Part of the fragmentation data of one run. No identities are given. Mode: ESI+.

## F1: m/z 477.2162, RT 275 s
mz[57.0728] = 2,
mz[147.0209] = 2,
mz[147.1174] = 2,
mz[159.0810] = 3,
mz[193.0426] = 3,
mz[197.1306] = 1,
mz[205.0410] = 2,
mz[213.1637] = 4,
mz[215.1428] = 11,
mz[223.0521] = 19,
mz[229.0050] = 1,
mz[241.0629] = 2,
mz[243.1746] = 5,
mz[271.2063] = 21,
mz[277.1359] = 1,
mz[279.1148] = 29,
mz[281.1312] = 1,
mz[287.0278] = 1,
mz[297.1268] = 2,
mz[305.0341] = 17,
mz[335.1775] = 59,
mz[343.0891] = 1,
mz[361.0977] = 39,
mz[417.1597] = 100,
mz[477.2135] = 6

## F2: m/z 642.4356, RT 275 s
mz[105.0724] = 3,
mz[119.0870] = 17,
mz[123.1141] = 2,
mz[129.0550] = 1,
mz[239.2352] = 10,
mz[339.2932] = 1,
mz[357.2629] = 3,
mz[367.2888] = 2,
mz[369.2293] = 2,
mz[385.2953] = 32,
mz[453.3608] = 2,
mz[487.3426] = 19,
mz[491.3325] = 3,
mz[503.3311] = 1,
mz[505.3042] = 1,
mz[505.3547] = 39,
mz[512.1965] = 2,
mz[604.4507] = 1,
mz[621.3062] = 1,
mz[625.3222] = 16,
mz[625.4115] = 100,
mz[642.4361] = 67

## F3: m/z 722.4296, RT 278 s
mz[100.1128] = 1,
mz[101.1083] = 2,
mz[102.1285] = 23,
mz[271.2065] = 1,
mz[279.1145] = 1,
mz[335.1784] = 1,
mz[433.1530] = 1,
mz[453.1232] = 1,
mz[509.1842] = 6,
mz[565.2451] = 4,
mz[621.3093] = 71,
mz[722.4248] = 100

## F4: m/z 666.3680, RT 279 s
mz[223.0517] = 2,
mz[271.2072] = 1,
mz[279.1148] = 2,
mz[335.1780] = 2,
mz[433.1530] = 3,
mz[453.1226] = 3,
mz[509.1846] = 12,
mz[565.2462] = 9,
mz[621.3096] = 100,
mz[666.3662] = 88

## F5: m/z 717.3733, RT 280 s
mz[97.0771] = 36,
mz[184.0722] = 3,
mz[557.1718] = 3,
mz[576.4761] = 1,
mz[576.5099] = 1,
mz[602.5186] = 3,
mz[616.1803] = 33,
mz[621.3032] = 10,
mz[699.4738] = 7,
mz[717.3729] = 100

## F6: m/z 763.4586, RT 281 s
mz[84.0818] = 2,
mz[141.1414] = 2,
mz[142.0889] = 1,
mz[142.1350] = 3,
mz[143.0796] = 2,
mz[143.1182] = 52,
mz[143.1541] = 100,
mz[184.0744] = 7,
mz[185.0759] = 3,
mz[186.0780] = 2,
mz[309.2462] = 3,
mz[310.2291] = 1,
mz[313.2763] = 3,
mz[314.2706] = 2,
mz[337.2836] = 2,
mz[338.2766] = 3,
mz[339.2878] = 1,
mz[340.2856] = 2,
mz[509.1921] = 1,
mz[587.4642] = 26,
mz[616.1789] = 19,
mz[621.3100] = 12,
mz[621.4865] = 2,
mz[622.3163] = 3,
mz[622.3267] = 3,
mz[622.4878] = 40,
mz[638.3442] = 1,
mz[643.2944] = 17,
mz[703.2191] = 3,
mz[703.2978] = 60,
mz[704.2937] = 2,
mz[704.3237] = 2,
mz[721.3114] = 4,
mz[721.3449] = 2,
mz[746.5110] = 5,
mz[761.0465] = 2

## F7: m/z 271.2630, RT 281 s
mz[55.0580] = 3,
mz[57.0740] = 11,
mz[67.0587] = 1,
mz[117.0914] = 12,
mz[159.1184] = 18,
mz[241.1606] = 25,
mz[255.1702] = 17,
mz[255.1860] = 6,
mz[256.1819] = 29,
mz[271.2667] = 100

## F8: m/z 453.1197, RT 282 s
mz[142.0807] = 1,
mz[159.0827] = 3,
mz[175.0192] = 1,
mz[187.0316] = 1,
mz[205.0365] = 1,
mz[205.0475] = 2,
mz[213.0801] = 2,
mz[223.0505] = 19,
mz[239.0518] = 3,
mz[241.0599] = 4,
mz[279.1242] = 2,
mz[397.0391] = 3,
mz[397.0616] = 14,
mz[453.1238] = 100

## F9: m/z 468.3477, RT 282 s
mz[89.0613] = 3,
mz[111.0276] = 60,
mz[127.0579] = 23,
mz[127.0730] = 5,
mz[133.0854] = 19,
mz[169.0683] = 46,
mz[177.1102] = 6,
mz[177.1234] = 6,
mz[283.1744] = 100,
mz[451.3403] = 53,
mz[468.3520] = 59

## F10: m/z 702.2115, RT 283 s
mz[73.0493] = 1,
mz[147.0637] = 1,
mz[149.0458] = 1,
mz[167.0536] = 1,
mz[207.0326] = 5,
mz[221.0845] = 2,
mz[223.0627] = 14,
mz[250.9654] = 2,
mz[266.9983] = 14,
mz[268.9789] = 1,
mz[281.0509] = 20,
mz[295.1001] = 1,
mz[297.0827] = 10,
mz[315.0939] = 3,
mz[324.9907] = 2,
mz[326.9630] = 1,
mz[341.0182] = 30,
mz[355.0701] = 60,
mz[371.1013] = 56,
mz[389.1198] = 2,
mz[415.0361] = 1,
mz[427.7298] = 1,
mz[429.0891] = 38,
mz[445.1203] = 39,
mz[463.1212] = 1,
mz[503.1023] = 2,
mz[519.1217] = 1,
mz[519.1426] = 4,
mz[643.2950] = 4,
mz[643.3286] = 1,
mz[644.2919] = 14,
mz[651.1476] = 1,
mz[667.1744] = 12,
mz[685.1920] = 3,
mz[702.2115] = 100

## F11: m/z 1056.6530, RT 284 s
mz[335.1748] = 1,
mz[419.3212] = 2,
mz[453.1232] = 1,
mz[509.1790] = 5,
mz[565.2458] = 8,
mz[621.3094] = 100,
mz[638.3350] = 35,
mz[643.2930] = 1,
mz[644.3023] = 1,
mz[666.3681] = 6,
mz[1056.6433] = 15

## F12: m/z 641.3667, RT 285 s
mz[223.0515] = 1,
mz[224.0550] = 1,
mz[272.2098] = 1,
mz[280.1180] = 1,
mz[281.1210] = 1,
mz[336.1812] = 1,
mz[337.1836] = 2,
mz[455.1286] = 3,
mz[456.1338] = 2,
mz[510.1906] = 2,
mz[511.1913] = 9,
mz[512.1942] = 14,
mz[567.2545] = 4,
mz[568.2563] = 14,
mz[623.3126] = 3,
mz[624.3190] = 100

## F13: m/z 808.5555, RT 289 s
mz[184.0737] = 4,
mz[203.1790] = 1,
mz[269.2294] = 1,
mz[287.2372] = 3,
mz[311.2585] = 10,
mz[339.2892] = 1,
mz[361.2750] = 2,
mz[487.2922] = 1,
mz[537.3019] = 1,
mz[597.4872] = 6,
mz[615.4990] = 9,
mz[621.3101] = 1,
mz[623.5035] = 7,
mz[625.5184] = 1,
mz[649.5150] = 5,
mz[667.5301] = 11,
mz[749.4969] = 1,
mz[773.5240] = 1,
mz[790.5364] = 4,
mz[791.2704] = 1,
mz[791.5311] = 1,
mz[808.5623] = 100

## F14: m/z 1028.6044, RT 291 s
mz[149.0236] = 1,
mz[279.1570] = 1,
mz[391.2853] = 9,
mz[509.1855] = 4,
mz[565.2501] = 7,
mz[621.3096] = 100,
mz[638.3377] = 33,
mz[1028.6179] = 15

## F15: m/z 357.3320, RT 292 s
mz[57.0746] = 11,
mz[81.0744] = 20,
mz[85.1036] = 6,
mz[95.0851] = 9,
mz[267.2688] = 26,
mz[297.2085] = 11,
mz[339.3186] = 100,
mz[340.3604] = 18,
mz[357.3268] = 12

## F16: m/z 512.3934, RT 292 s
mz[69.0690] = 5,
mz[89.0624] = 5,
mz[123.0811] = 5,
mz[125.0580] = 13,
mz[133.0862] = 8,
mz[149.1305] = 4,
mz[153.0547] = 6,
mz[165.0573] = 9,
mz[177.1096] = 18,
mz[221.1339] = 8,
mz[265.2191] = 9,
mz[315.2378] = 4,
mz[327.2006] = 55,
mz[347.3339] = 6,
mz[351.3304] = 6,
mz[357.3200] = 4,
mz[361.3486] = 4,
mz[373.3041] = 6,
mz[373.3468] = 24,
mz[375.3290] = 29,
mz[379.3592] = 7,
mz[381.3361] = 7,
mz[389.3462] = 14,
mz[389.3704] = 5,
mz[391.3538] = 13,
mz[399.3252] = 6,
mz[407.3526] = 70,
mz[417.3437] = 29,
mz[419.3526] = 52,
mz[421.3581] = 5,
mz[431.3507] = 13,
mz[435.3484] = 100,
mz[449.3603] = 33,
mz[477.3748] = 5,
mz[495.3586] = 24,
mz[495.4005] = 17

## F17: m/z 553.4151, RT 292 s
mz[59.0641] = 21,
mz[88.1180] = 2,
mz[493.2527] = 2,
mz[553.4174] = 100

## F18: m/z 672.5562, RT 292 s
mz[105.0724] = 4,
mz[135.1138] = 4,
mz[147.1204] = 3,
mz[159.1172] = 3,
mz[241.1596] = 3,
mz[253.1973] = 8,
mz[271.2086] = 6,
mz[307.2388] = 7,
mz[309.2386] = 3,
mz[325.2549] = 10,
mz[335.2338] = 8,
mz[335.2517] = 5,
mz[352.1299] = 3,
mz[353.2493] = 82,
mz[357.2014] = 3,
mz[371.2583] = 85,
mz[389.2691] = 93,
mz[443.3499] = 4,
mz[483.3595] = 5,
mz[495.3881] = 3,
mz[507.3514] = 7,
mz[609.4025] = 4,
mz[610.3593] = 7,
mz[614.1485] = 3,
mz[626.4517] = 3,
mz[627.4161] = 31,
mz[637.4044] = 3,
mz[637.4904] = 7,
mz[637.5202] = 6,
mz[637.5379] = 3,
mz[655.3021] = 4,
mz[655.3368] = 4,
mz[655.4506] = 3,
mz[655.5095] = 10,
mz[655.5331] = 7,
mz[672.5502] = 100

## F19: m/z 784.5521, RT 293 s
mz[184.0732] = 4,
mz[245.2258] = 1,
mz[263.2365] = 1,
mz[309.2445] = 1,
mz[311.2594] = 15,
mz[337.2743] = 20,
mz[339.2914] = 3,
mz[357.3014] = 1,
mz[487.2928] = 1,
mz[513.3058] = 3,
mz[573.4877] = 40,
mz[591.4991] = 14,
mz[599.5020] = 2,
mz[625.5204] = 4,
mz[643.5274] = 10,
mz[749.5142] = 1,
mz[766.5295] = 3,
mz[767.5217] = 1,
mz[784.5591] = 100

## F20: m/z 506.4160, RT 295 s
mz[74.0986] = 3,
mz[88.0747] = 3,
mz[88.0832] = 2,
mz[88.1129] = 84,
mz[116.1090] = 2,
mz[116.1394] = 2,
mz[165.0867] = 5,
mz[219.1054] = 1,
mz[377.1052] = 3,
mz[418.3810] = 2,
mz[446.3336] = 18,
mz[446.3688] = 4,
mz[446.3836] = 2,
mz[448.3087] = 3,
mz[448.3999] = 2,
mz[464.3405] = 9,
mz[465.3615] = 1,
mz[488.3961] = 1,
mz[489.2246] = 2,
mz[489.3322] = 4,
mz[506.4206] = 100

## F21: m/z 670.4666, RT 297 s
mz[105.0729] = 5,
mz[119.0866] = 1,
mz[129.0514] = 1,
mz[239.2425] = 1,
mz[385.2987] = 5,
mz[453.3687] = 2,
mz[487.3468] = 1,
mz[501.3646] = 1,
mz[505.3545] = 5,
mz[617.1793] = 1,
mz[617.5151] = 3,
mz[625.4136] = 17,
mz[625.4495] = 1,
mz[653.4807] = 11,
mz[670.4655] = 100

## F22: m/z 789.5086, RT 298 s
mz[184.0741] = 5,
mz[185.0764] = 1,
mz[223.1344] = 1,
mz[313.2761] = 2,
mz[313.2889] = 1,
mz[314.2718] = 2,
mz[335.2680] = 1,
mz[336.2596] = 1,
mz[338.2829] = 1,
mz[340.2884] = 1,
mz[361.2760] = 2,
mz[361.2979] = 1,
mz[362.2670] = 2,
mz[362.2796] = 1,
mz[573.4744] = 1,
mz[599.4786] = 1,
mz[599.5015] = 3,
mz[600.5057] = 41,
mz[613.4837] = 13,
mz[616.1656] = 2,
mz[648.5122] = 5,
mz[771.5430] = 1,
mz[771.5803] = 1,
mz[772.5231] = 12,
mz[789.5101] = 100

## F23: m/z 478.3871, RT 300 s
mz[59.0625] = 2,
mz[88.0780] = 4,
mz[88.1135] = 86,
mz[137.0612] = 2,
mz[149.0302] = 5,
mz[203.1099] = 1,
mz[275.1632] = 2,
mz[347.2624] = 3,
mz[404.2138] = 2,
mz[417.3681] = 3,
mz[417.3813] = 1,
mz[428.3647] = 12,
mz[433.3321] = 16,
mz[443.3540] = 5,
mz[445.3922] = 11,
mz[450.3609] = 2,
mz[460.3843] = 4,
mz[461.2866] = 1,
mz[478.3892] = 100

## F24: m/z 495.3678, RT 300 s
mz[99.0446] = 12,
mz[107.0821] = 2,
mz[127.0730] = 6,
mz[335.3207] = 12,
mz[379.3683] = 6,
mz[381.3337] = 29,
mz[391.3574] = 43,
mz[413.2669] = 40,
mz[419.3470] = 24,
mz[449.3700] = 11,
mz[454.3489] = 14,
mz[478.3758] = 4,
mz[495.3735] = 100

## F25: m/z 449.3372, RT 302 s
mz[58.0646] = 1,
mz[59.0637] = 68,
mz[59.0843] = 4,
mz[83.0841] = 1,
mz[298.2805] = 1,
mz[431.3935] = 11,
mz[449.3340] = 100

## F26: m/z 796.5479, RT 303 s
mz[184.0725] = 4,
mz[613.4777] = 15,
mz[737.4700] = 16,
mz[778.5449] = 1,
mz[796.5428] = 100

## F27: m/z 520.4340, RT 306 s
mz[81.0686] = 1,
mz[88.0789] = 2,
mz[88.1135] = 98,
mz[89.0581] = 5,
mz[102.1295] = 1,
mz[123.1186] = 4,
mz[133.0880] = 7,
mz[165.0904] = 20,
mz[179.1804] = 5,
mz[184.0720] = 25,
mz[185.0601] = 5,
mz[205.1184] = 10,
mz[221.0273] = 5,
mz[467.3895] = 27,
mz[485.4080] = 58,
mz[485.4221] = 18,
mz[502.3704] = 11,
mz[503.2351] = 8,
mz[503.2942] = 26,
mz[503.3088] = 8,
mz[520.4398] = 100

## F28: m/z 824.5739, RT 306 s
mz[184.0733] = 10,
mz[337.2743] = 1,
mz[338.2763] = 1,
mz[388.2957] = 1,
mz[619.4889] = 1,
mz[624.4969] = 1,
mz[641.4510] = 3,
mz[641.4734] = 1,
mz[641.5029] = 2,
mz[665.4886] = 1,
mz[683.5240] = 1,
mz[765.4409] = 3,
mz[765.4953] = 3,
mz[806.5598] = 20,
mz[807.5341] = 1,
mz[824.5722] = 100

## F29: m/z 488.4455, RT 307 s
mz[57.0759] = 3,
mz[81.0709] = 1,
mz[95.0882] = 2,
mz[125.0994] = 2,
mz[127.1144] = 9,
mz[143.1059] = 2,
mz[151.1116] = 2,
mz[159.1232] = 2,
mz[165.0302] = 3,
mz[165.0908] = 7,
mz[177.1678] = 4,
mz[191.1738] = 1,
mz[218.1046] = 2,
mz[305.0303] = 2,
mz[327.2517] = 100,
mz[418.1626] = 20,
mz[425.3858] = 9,
mz[453.3292] = 2,
mz[470.4198] = 3,
mz[471.3415] = 3,
mz[488.4513] = 29

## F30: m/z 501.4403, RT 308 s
mz[59.0645] = 62,
mz[189.0439] = 3,
mz[347.2883] = 41,
mz[383.2498] = 5,
mz[441.2935] = 21,
mz[484.1175] = 22,
mz[501.4341] = 100

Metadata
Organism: Mus musculus
Study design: Mice fed a 5% ethanol diet for 10 days were injected with adenovirus expressing shRNA against Bmal1 or a control shRNA (Lacz) to test how Bmal1 knockdown affects liver metabolism. Liver tissue from each group was pooled. Pooled plasma, lipid standards and pooled experiment samples served as QC and standards.
Material: liver tissue (pooled)
Treatment: 5% ethanol diet, 10 days
Method: positive mode
Genotype: control (shLacz adenovirus)
Title: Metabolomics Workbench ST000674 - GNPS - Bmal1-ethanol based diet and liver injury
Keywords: Metabolomics Workbench, ST000674, MS analysis
